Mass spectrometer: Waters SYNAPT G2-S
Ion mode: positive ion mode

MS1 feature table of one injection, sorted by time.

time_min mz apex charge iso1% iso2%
9.39 156.885 2.2e2 - - -
9.39 149.127 2.1e2 - - -
9.39 230.888 1.8e2 - - -
9.39 102.948 1.7e2 - - -
9.41 214.914 3.9e2 - - -
9.41 90.500 3.5e2 - - -
9.41 199.035 3.1e2 - - -
9.41 209.924 2.1e2 - - -
9.41 161.007 2.0e2 - - -
9.46 317.052 2.4e2 - - -
9.46 127.973 1.5e2 - - -
9.49 233.071 3.9e2 - - -
9.49 109.963 2.7e2 - - -
9.49 285.168 2.6e2 - - -
9.49 251.124 1.6e2 - - -
9.51 245.134 3.7e2 - - -
9.51 77.032 3.4e2 - - -
9.51 92.960 3.4e2 - - -
9.51 241.881 3.1e2 - - -
9.51 195.118 9.8e1 - - -
9.53 87.997 4.0e2 - - -
9.53 219.051 3.0e2 - - -
9.53 234.219 2.5e2 - - -
9.55 269.101 2.5e2 - - -
9.55 143.976 2.3e2 - - -
9.55 161.128 2.2e2 - - -
9.55 149.054 1.6e2 - - -
9.55 255.119 1.5e2 - - -
9.55 313.907 1.2e2 - - -
9.55 125.090 1.2e2 - - -
9.57 265.178 2.7e2 - - -
9.57 239.160 2.1e2 - - -
9.57 261.147 2.0e2 - - -
9.57 101.957 1.9e2 - - -
9.57 281.100 1.9e2 - - -
9.57 239.123 1.9e2 - - -
9.57 111.037 1.4e2 - - -
9.57 125.053 1.0e2 - - -
9.59 261.144 3.9e2 - - -
9.59 253.141 2.8e2 - - -
